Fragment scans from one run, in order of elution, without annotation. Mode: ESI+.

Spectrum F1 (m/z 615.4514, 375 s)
89.059 [4.8], 133.086 [7.1], 227.201 [100.0], 228.204 [15.3], 597.421 [19.6], 598.425 [7.0], 615.451 [22.0]

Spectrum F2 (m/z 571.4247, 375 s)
133.086 [4.3], 227.201 [100.0], 228.204 [14.7], 553.395 [18.1], 554.399 [5.5], 571.424 [9.8]

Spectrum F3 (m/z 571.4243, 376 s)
89.060 [5.1], 133.086 [4.7], 227.201 [100.0], 228.204 [15.1], 553.395 [18.5], 554.399 [5.5], 571.424 [9.9]

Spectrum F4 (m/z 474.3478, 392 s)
81.071 [12.5], 117.091 [100.0], 137.130 [18.9], 144.083 [15.5], 163.148 [17.9], 167.144 [12.2], 175.133 [70.9], 233.177 [38.2], 234.176 [11.5], 243.294 [12.8], 251.048 [29.4], 252.051 [17.9], 307.108 [22.0], 353.231 [13.5], 363.171 [46.9], 364.173 [18.6], 399.274 [11.8], 419.238 [14.9]

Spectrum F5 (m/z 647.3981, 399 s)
89.043 [1.4], 105.071 [1.2], 124.082 [1.8], 133.086 [1.6], 149.134 [1.3], 161.130 [1.4], 227.199 [2.6], 228.204 [1.4], 325.274 [1.6], 345.278 [1.2], 405.297 [1.4], 465.328 [1.3], 525.349 [2.9], 644.365 [1.2], 644.453 [2.9], 645.380 [2.5], 645.455 [1.4], 647.397 [100.0]

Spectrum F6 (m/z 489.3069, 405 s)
81.068 [3.9], 89.057 [6.8], 97.023 [2.7], 109.099 [3.6], 121.102 [3.5], 123.115 [3.3], 133.084 [3.1], 227.200 [26.9], 228.198 [3.0], 233.228 [9.4], 251.049 [2.6], 255.231 [46.6], 256.234 [4.3], 413.297 [6.6], 486.272 [2.9], 486.307 [2.7], 487.359 [37.1], 489.306 [100.0]

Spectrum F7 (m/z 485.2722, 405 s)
95.084 [4.4], 109.101 [3.6], 123.118 [4.5], 133.085 [9.3], 177.111 [6.5], 211.199 [6.6], 222.147 [3.3], 255.233 [58.2], 256.236 [14.4], 304.235 [3.0], 363.155 [3.1], 373.717 [3.3], 411.340 [3.5], 413.253 [25.7], 414.264 [10.6], 465.381 [5.9], 483.275 [3.3], 485.271 [100.0]

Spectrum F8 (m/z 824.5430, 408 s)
255.230 [2.6], 595.329 [2.3], 820.590 [1.3], 824.543 [100.0]

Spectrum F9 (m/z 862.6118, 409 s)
87.044 [4.3], 89.058 [4.1], 133.085 [12.7], 255.231 [100.0], 256.235 [23.4], 862.608 [50.9]

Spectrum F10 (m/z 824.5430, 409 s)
255.232 [3.3], 256.235 [2.2], 595.331 [1.9], 820.579 [1.9], 824.544 [100.0]

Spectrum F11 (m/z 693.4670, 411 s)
691.461 [100.0], 693.467 [10.2]

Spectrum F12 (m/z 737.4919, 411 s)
735.487 [100.0], 737.493 [11.3]

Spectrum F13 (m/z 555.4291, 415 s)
255.232 [100.0], 256.236 [19.1], 537.401 [18.8], 538.405 [5.9], 555.428 [8.2]

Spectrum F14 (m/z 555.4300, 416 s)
255.232 [100.0], 256.236 [16.5], 537.399 [13.1], 538.403 [5.0], 555.429 [7.5]

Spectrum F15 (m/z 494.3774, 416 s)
255.232 [100.0], 256.235 [13.4], 491.303 [5.3], 492.301 [4.0]

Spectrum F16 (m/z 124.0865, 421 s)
123.089 [11.8], 123.112 [4.7], 124.037 [13.5], 124.087 [100.0]

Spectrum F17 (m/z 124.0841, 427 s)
80.050 [2.5], 83.060 [1.9], 84.042 [2.8], 116.955 [2.6], 124.086 [100.0]

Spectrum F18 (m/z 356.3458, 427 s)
90.054 [8.0], 123.116 [18.1], 124.109 [6.9], 147.083 [6.6], 157.143 [10.1], 236.247 [8.5], 265.207 [6.0], 310.310 [8.9], 314.122 [6.2], 316.297 [6.2], 321.310 [11.4], 331.303 [6.2], 332.304 [21.7], 338.307 [14.6], 338.341 [100.0], 339.341 [10.1], 350.324 [7.3], 354.317 [18.5]

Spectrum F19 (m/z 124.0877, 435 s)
123.056 [5.1], 123.089 [11.5], 124.040 [11.2], 124.087 [100.0]

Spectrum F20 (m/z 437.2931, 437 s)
89.061 [3.1], 91.056 [3.5], 95.084 [2.8], 98.986 [17.4], 99.119 [2.7], 109.107 [3.0], 111.114 [3.1], 133.084 [10.8], 196.215 [3.6], 269.247 [4.7], 317.239 [3.8], 375.221 [2.9], 377.270 [3.0], 397.796 [3.1], 421.341 [2.7], 435.309 [6.8], 435.367 [3.0], 437.287 [100.0]

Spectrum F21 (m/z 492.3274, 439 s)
89.061 [26.6], 133.084 [10.0], 143.105 [6.1], 149.129 [7.0], 171.137 [15.3], 172.120 [5.7], 237.223 [6.8], 245.152 [6.8], 254.150 [5.7], 255.231 [9.6], 283.262 [100.0], 284.273 [13.5], 313.232 [8.5], 319.223 [5.9], 393.943 [8.5], 437.302 [7.6], 489.278 [6.3], 490.400 [9.8]

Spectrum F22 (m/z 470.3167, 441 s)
97.098 [10.7], 123.077 [8.4], 125.096 [15.1], 150.100 [10.1], 153.098 [8.7], 175.101 [12.5], 189.111 [33.3], 214.983 [12.5], 221.133 [11.3], 239.231 [15.1], 281.138 [10.1], 283.268 [100.0], 284.270 [35.9], 359.262 [8.1], 364.839 [8.4], 397.246 [18.5], 457.282 [8.4], 470.315 [27.3]

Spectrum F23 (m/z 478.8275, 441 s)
81.068 [7.7], 89.060 [17.0], 123.117 [5.0], 133.083 [8.9], 175.094 [4.6], 177.112 [9.4], 188.097 [6.2], 190.118 [6.2], 195.097 [4.5], 219.228 [4.8], 221.140 [19.0], 235.732 [5.5], 242.286 [4.6], 283.200 [8.6], 283.262 [100.0], 284.266 [34.1], 351.204 [8.2], 385.226 [6.3]

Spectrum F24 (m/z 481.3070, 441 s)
83.085 [1.2], 133.085 [4.8], 137.135 [1.3], 144.077 [1.1], 155.099 [2.0], 199.165 [1.4], 228.145 [1.5], 239.238 [1.4], 254.145 [1.1], 276.152 [1.4], 283.263 [20.5], 284.269 [6.9], 470.320 [1.4], 478.281 [1.2], 478.358 [1.2], 478.827 [1.5], 479.326 [1.1], 481.309 [100.0]

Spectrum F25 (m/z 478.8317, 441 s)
84.087 [5.0], 89.056 [8.2], 95.084 [6.6], 98.987 [4.5], 125.133 [5.2], 133.084 [8.4], 134.087 [5.8], 139.004 [5.6], 146.094 [6.0], 191.183 [4.8], 231.082 [5.6], 232.125 [5.6], 239.236 [8.6], 267.168 [6.9], 283.263 [100.0], 284.264 [10.0], 362.221 [6.0], 470.311 [4.8]

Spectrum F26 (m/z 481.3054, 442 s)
87.043 [2.2], 95.047 [3.0], 119.078 [2.3], 151.081 [2.0], 161.076 [2.3], 199.126 [2.9], 237.076 [2.7], 239.229 [2.5], 256.239 [7.0], 261.227 [3.5], 283.262 [13.5], 284.277 [2.3], 285.269 [2.3], 313.273 [2.2], 419.326 [2.1], 479.248 [2.6], 479.338 [11.3], 481.306 [100.0]

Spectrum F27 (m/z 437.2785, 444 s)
83.084 [8.0], 98.984 [100.0], 125.129 [8.9], 137.133 [9.6], 152.009 [7.7], 171.141 [8.3], 221.137 [7.1], 227.174 [9.6], 235.238 [7.1], 239.152 [8.3], 283.263 [22.5], 377.271 [28.4], 378.259 [11.4], 385.300 [7.1], 421.250 [7.4], 421.341 [10.5], 428.277 [7.1], 434.767 [7.7]

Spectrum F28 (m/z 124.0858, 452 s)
83.060 [2.9], 124.088 [100.0]

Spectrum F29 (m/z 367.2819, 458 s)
117.090 [10.7], 166.088 [13.1], 172.052 [8.3], 197.062 [7.9], 207.210 [8.3], 285.040 [7.6], 322.310 [14.8], 364.851 [5.5], 365.126 [6.9], 365.265 [7.2], 367.285 [100.0]

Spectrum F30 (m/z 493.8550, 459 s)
89.061 [85.0], 102.067 [91.3], 115.079 [45.0], 124.080 [41.3], 133.088 [100.0], 144.065 [42.5], 146.097 [41.3], 166.086 [52.5], 177.111 [66.3], 188.102 [56.2], 199.120 [55.0], 241.217 [38.7], 283.260 [93.8], 357.342 [43.8], 373.219 [41.3], 382.717 [56.2], 482.870 [41.3], 485.337 [100.0]

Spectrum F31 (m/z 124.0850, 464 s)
107.064 [3.9], 124.086 [100.0]

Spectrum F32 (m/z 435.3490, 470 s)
98.983 [100.0], 116.995 [17.7], 175.142 [4.3], 180.982 [10.0], 197.011 [10.0], 224.201 [5.1], 267.175 [9.4], 284.259 [6.4], 433.287 [12.4], 433.332 [4.5]

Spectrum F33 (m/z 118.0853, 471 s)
118.086 [100.0]

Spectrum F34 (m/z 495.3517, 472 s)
87.042 [5.4], 89.060 [21.8], 102.068 [6.8], 133.084 [37.2], 146.087 [5.3], 177.113 [14.2], 199.129 [4.5], 221.138 [4.7], 311.255 [4.5], 311.295 [100.0], 312.304 [12.5], 425.283 [6.2], 493.383 [7.5]

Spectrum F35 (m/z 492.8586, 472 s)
89.058 [16.6], 98.983 [13.9], 109.100 [5.0], 115.109 [6.1], 133.084 [15.9], 149.169 [5.7], 173.155 [5.2], 177.113 [23.6], 214.154 [5.5], 227.200 [5.5], 239.146 [5.7], 249.223 [5.7], 251.196 [6.2], 283.266 [5.4], 297.283 [5.5], 311.296 [100.0], 312.298 [28.4], 322.130 [5.5]

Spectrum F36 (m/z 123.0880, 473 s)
83.061 [100.0], 96.080 [29.5], 123.092 [84.1]

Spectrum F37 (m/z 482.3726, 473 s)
81.029 [7.7], 89.058 [14.1], 98.983 [8.6], 99.119 [8.3], 107.072 [7.5], 115.109 [8.8], 144.082 [9.4], 168.106 [8.0], 173.153 [16.3], 231.205 [9.4], 254.142 [8.6], 311.291 [100.0], 312.234 [9.4], 312.289 [32.9], 313.303 [13.0], 333.191 [8.0], 386.123 [8.3], 463.387 [10.5]

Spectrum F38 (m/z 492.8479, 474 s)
83.047 [8.2], 89.065 [13.1], 130.086 [8.5], 157.123 [7.9], 161.134 [7.0], 177.116 [7.6], 179.072 [7.3], 187.109 [13.4], 249.257 [7.6], 311.258 [7.0], 311.295 [100.0], 312.295 [37.4], 316.265 [6.7], 321.236 [12.8], 343.307 [6.7], 351.715 [8.2], 431.478 [8.8], 479.382 [7.6]

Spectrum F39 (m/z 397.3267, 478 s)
113.132 [4.3], 124.120 [4.6], 207.215 [5.4], 213.126 [6.5], 281.134 [5.0], 395.285 [3.7], 397.329 [100.0]

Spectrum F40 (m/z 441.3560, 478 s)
97.100 [9.2], 201.166 [8.6], 233.156 [7.4], 263.220 [7.4], 265.198 [6.2], 267.137 [5.5], 271.047 [6.5], 298.325 [9.2], 303.311 [8.6], 311.290 [7.7], 312.293 [9.2], 323.286 [7.1], 338.348 [6.8], 371.221 [6.5], 408.322 [5.8], 432.694 [9.2], 439.326 [9.8], 441.352 [100.0]

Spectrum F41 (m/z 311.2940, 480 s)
88.075 [9.1], 95.086 [4.7], 97.101 [7.9], 186.881 [4.2], 197.191 [3.9], 199.144 [4.2], 201.157 [2.9], 223.152 [3.5], 271.181 [4.4], 309.130 [2.9], 309.251 [3.4], 309.282 [3.5], 311.296 [100.0]

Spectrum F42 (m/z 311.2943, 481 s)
88.075 [2.8], 95.086 [3.9], 131.090 [4.6], 143.109 [4.3], 144.137 [4.6], 147.050 [2.8], 149.127 [3.9], 166.013 [3.1], 206.939 [3.4], 255.208 [3.1], 267.172 [4.3], 309.277 [2.5], 311.296 [100.0]

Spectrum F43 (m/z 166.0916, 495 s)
124.088 [100.0], 125.070 [22.5]

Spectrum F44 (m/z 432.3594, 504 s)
98.983 [100.0], 116.990 [8.3], 151.078 [6.5], 152.082 [5.4], 164.083 [8.8], 189.129 [4.1], 191.108 [26.4], 217.117 [6.0], 267.180 [4.1], 372.365 [5.3], 394.387 [4.3], 401.858 [4.6], 414.340 [4.1], 432.362 [10.9]

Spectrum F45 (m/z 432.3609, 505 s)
98.983 [100.0], 116.995 [10.5], 131.085 [6.3], 151.073 [10.8], 165.086 [5.6], 169.032 [5.4], 187.113 [7.0], 191.106 [29.5], 195.139 [6.3], 195.996 [5.9], 197.008 [18.5], 267.136 [5.4], 300.284 [7.0], 322.817 [5.9], 326.261 [5.9], 370.317 [8.7], 430.378 [5.9], 432.364 [30.9]

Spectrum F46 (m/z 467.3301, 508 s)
106.072 [7.2], 123.116 [4.7], 184.213 [8.7], 184.886 [5.2], 194.016 [5.0], 231.215 [8.2], 285.821 [5.5], 287.198 [6.0], 319.284 [8.2], 327.191 [5.2], 370.177 [5.7], 409.372 [5.0], 410.353 [8.5], 421.353 [5.0], 428.394 [6.2], 465.346 [11.7], 465.383 [5.7], 467.336 [100.0]

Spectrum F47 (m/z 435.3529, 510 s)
98.984 [100.0], 116.993 [15.9], 152.004 [5.0], 197.097 [5.0], 213.006 [13.3], 267.166 [5.0], 428.223 [5.0], 433.296 [8.2]

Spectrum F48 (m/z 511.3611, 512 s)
121.098 [4.7], 146.111 [6.2], 163.047 [5.0], 175.086 [6.2], 175.128 [6.2], 175.875 [3.8], 204.077 [4.0], 254.263 [6.7], 256.264 [9.2], 311.298 [4.0], 376.112 [3.3], 437.237 [2.7], 455.373 [3.3], 495.405 [3.0], 496.337 [5.8], 508.550 [57.5], 509.546 [42.3], 511.363 [100.0]

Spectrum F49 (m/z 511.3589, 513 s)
98.991 [4.2], 137.105 [3.7], 142.031 [3.4], 175.136 [6.3], 212.976 [4.2], 233.177 [3.6], 256.241 [3.4], 256.262 [8.6], 283.266 [3.7], 346.699 [3.5], 423.471 [3.5], 465.373 [3.3], 506.125 [4.6], 508.476 [4.0], 508.549 [66.6], 509.311 [4.5], 509.549 [39.8], 511.363 [100.0]

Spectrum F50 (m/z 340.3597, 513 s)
79.054 [3.9], 88.074 [7.1], 89.079 [3.3], 95.083 [3.0], 99.082 [3.6], 111.082 [5.0], 125.137 [5.5], 135.115 [4.2], 250.094 [3.0], 278.815 [3.5], 296.313 [4.7], 304.308 [3.3], 305.311 [3.3], 319.153 [6.7], 321.316 [5.0], 322.315 [6.3], 338.339 [18.9], 340.360 [100.0]

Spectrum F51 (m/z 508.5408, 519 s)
117.087 [3.4], 213.857 [5.5], 218.171 [4.8], 228.207 [3.4], 253.265 [4.5], 256.266 [13.7], 270.318 [3.9], 284.294 [4.6], 293.155 [4.2], 339.990 [3.3], 387.247 [3.7], 396.814 [3.4], 465.309 [2.5], 489.366 [3.4], 491.438 [5.5], 505.329 [2.8], 505.423 [3.4], 508.547 [100.0]

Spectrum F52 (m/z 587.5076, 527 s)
87.045 [8.9], 117.085 [6.6], 146.112 [4.9], 160.144 [5.7], 182.970 [6.3], 205.149 [5.9], 233.179 [4.7], 302.712 [4.7], 334.238 [4.9], 345.351 [5.9], 347.226 [4.2], 405.341 [4.0], 547.002 [5.9], 558.012 [5.7], 584.387 [5.1], 585.429 [7.7], 585.736 [4.5], 587.502 [100.0]

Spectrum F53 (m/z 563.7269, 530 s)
81.031 [6.0], 117.091 [20.6], 135.115 [10.9], 149.132 [6.8], 157.121 [11.1], 247.245 [19.2], 265.252 [77.1], 266.258 [8.7], 282.281 [11.4], 283.263 [100.0], 284.266 [13.5], 291.216 [5.3], 310.309 [6.1], 380.244 [5.1], 529.507 [12.8], 547.511 [13.7], 561.333 [9.6], 561.365 [11.6]

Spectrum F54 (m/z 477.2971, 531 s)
80.973 [8.3], 85.100 [5.7], 98.952 [6.8], 98.984 [100.0], 116.990 [5.5], 123.011 [7.0], 153.071 [5.5], 158.129 [6.8], 253.040 [6.5], 267.168 [6.0], 298.815 [4.9], 308.880 [7.6], 309.104 [6.5], 327.110 [6.0], 365.219 [6.2], 371.237 [5.5], 421.237 [6.8], 460.349 [5.2]

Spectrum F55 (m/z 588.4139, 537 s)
97.098 [50.0], 150.064 [64.8], 186.123 [53.7], 228.818 [85.2], 247.829 [63.0], 283.278 [55.6], 310.321 [53.7], 322.203 [57.4], 329.195 [53.7], 371.239 [77.8], 401.211 [64.8], 475.178 [64.8], 531.255 [88.9], 532.391 [55.6], 546.381 [75.9], 585.428 [63.0], 586.477 [90.8], 588.418 [100.0]

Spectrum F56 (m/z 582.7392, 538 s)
81.029 [25.8], 87.041 [11.9], 93.070 [11.9], 117.090 [100.0], 175.134 [28.4], 215.145 [42.9], 233.171 [13.9], 265.254 [13.5], 273.694 [24.8], 283.264 [19.0], 284.273 [16.8], 302.711 [20.3], 306.208 [23.2], 331.730 [16.1], 469.038 [16.8], 535.517 [13.2], 580.252 [16.5], 580.386 [12.3]

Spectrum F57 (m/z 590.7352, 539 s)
81.027 [30.4], 99.041 [20.7], 186.170 [20.0], 215.141 [24.8], 255.230 [30.4], 306.202 [22.1], 310.311 [100.0], 376.216 [22.8], 390.256 [23.5], 474.892 [25.5], 475.292 [27.6], 587.504 [92.4], 587.550 [69.0], 588.402 [29.7], 588.455 [29.7], 588.503 [91.7], 588.551 [58.0], 590.733 [73.1]

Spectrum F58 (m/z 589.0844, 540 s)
81.036 [18.3], 108.086 [16.2], 117.090 [38.7], 169.111 [16.6], 186.125 [20.8], 255.234 [17.9], 263.241 [14.5], 310.305 [14.5], 332.237 [14.5], 373.230 [14.5], 450.216 [14.9], 471.496 [16.2], 475.297 [29.8], 476.004 [17.0], 585.468 [15.3], 587.456 [20.0], 587.501 [100.0], 587.538 [69.4]

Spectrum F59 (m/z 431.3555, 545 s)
98.984 [100.0], 116.993 [4.9], 165.094 [10.9], 167.070 [7.0], 177.092 [5.1], 193.091 [4.1], 234.157 [4.6], 429.284 [11.6], 429.320 [4.4], 429.374 [28.0], 431.355 [31.4]

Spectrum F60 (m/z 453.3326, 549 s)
98.983 [5.8], 99.117 [7.1], 101.067 [7.5], 116.995 [14.2], 125.095 [5.0], 154.086 [5.6], 169.181 [5.2], 171.014 [5.0], 187.008 [7.1], 187.041 [30.2], 205.048 [6.0], 241.187 [6.5], 283.265 [5.4], 284.829 [14.4], 310.307 [5.2], 401.301 [6.0], 435.361 [10.6], 453.337 [100.0]

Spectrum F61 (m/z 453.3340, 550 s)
98.984 [6.2], 169.036 [7.3], 173.119 [6.9], 187.038 [78.8], 188.038 [11.6], 189.040 [3.6], 240.150 [5.3], 266.267 [6.5], 267.176 [3.8], 314.295 [4.7], 335.232 [6.2], 377.246 [3.6], 386.182 [3.8], 399.091 [4.4], 434.280 [5.4], 437.348 [3.4], 453.331 [100.0]

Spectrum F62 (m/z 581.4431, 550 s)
83.088 [2.9], 110.074 [2.0], 112.109 [2.3], 157.124 [2.1], 217.137 [2.6], 280.262 [2.0], 282.284 [3.7], 295.275 [2.6], 311.326 [2.5], 324.290 [2.3], 367.363 [2.3], 368.360 [2.2], 515.038 [2.2], 578.397 [2.2], 579.351 [2.6], 579.502 [2.5], 579.545 [2.7], 581.438 [100.0]

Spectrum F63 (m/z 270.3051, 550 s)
109.102 [80.0], 156.010 [93.3], 188.097 [70.0], 212.093 [63.3], 230.142 [100.0]

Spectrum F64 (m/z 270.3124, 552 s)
123.114 [7.4], 201.203 [5.3], 211.225 [5.9], 252.234 [5.3], 253.123 [8.9], 270.314 [100.0]

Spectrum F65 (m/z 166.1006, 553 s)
84.045 [3.3], 124.087 [48.2], 166.097 [100.0]

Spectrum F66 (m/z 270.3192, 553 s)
129.030 [100.0], 149.087 [85.3], 168.975 [61.8], 202.096 [52.9], 227.123 [70.6], 231.122 [85.3]

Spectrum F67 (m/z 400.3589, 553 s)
112.072 [10.5], 135.124 [7.7], 190.903 [12.1], 201.078 [6.2], 201.159 [8.1], 254.103 [8.1], 336.968 [5.0], 372.320 [7.4], 381.404 [8.4], 400.360 [100.0]

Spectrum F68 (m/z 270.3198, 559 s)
85.026 [100.0], 174.112 [71.4], 175.125 [68.5], 195.096 [68.5], 215.115 [60.0], 268.261 [85.7]

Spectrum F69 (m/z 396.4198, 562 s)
82.944 [4.7], 85.100 [3.7], 128.041 [3.5], 195.123 [5.2], 199.076 [4.1], 200.206 [4.3], 228.207 [4.9], 293.175 [4.5], 321.144 [5.4], 355.390 [3.3], 377.328 [4.5], 396.423 [100.0]

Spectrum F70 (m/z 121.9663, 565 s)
95.059 [7.8], 105.069 [10.2], 121.966 [100.0]

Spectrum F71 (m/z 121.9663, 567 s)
80.048 [8.2], 121.968 [100.0]

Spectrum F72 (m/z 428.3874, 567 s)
90.974 [18.5], 95.082 [12.6], 99.113 [13.0], 121.061 [10.1], 123.118 [9.7], 131.084 [14.7], 135.114 [11.3], 149.135 [13.4], 159.118 [9.2], 163.094 [15.1], 165.093 [17.7], 189.169 [12.6], 208.909 [10.5], 252.977 [9.2], 359.288 [10.9], 411.001 [12.6], 425.865 [11.3], 428.382 [100.0]

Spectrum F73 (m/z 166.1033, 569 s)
83.053 [4.1], 83.929 [7.4], 97.072 [4.8], 124.087 [100.0], 125.080 [5.5], 126.062 [4.9]

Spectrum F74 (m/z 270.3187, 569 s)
142.164 [48.9], 147.060 [69.8], 155.184 [69.8], 213.076 [69.8], 230.138 [100.0], 231.121 [74.5]

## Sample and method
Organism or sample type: Homo sapiens
Instrument: maXis
Study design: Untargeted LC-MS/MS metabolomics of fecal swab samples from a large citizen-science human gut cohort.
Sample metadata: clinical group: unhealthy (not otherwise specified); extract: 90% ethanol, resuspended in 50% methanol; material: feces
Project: AmericanGut3K dataset
Keywords: Fecal
Accession: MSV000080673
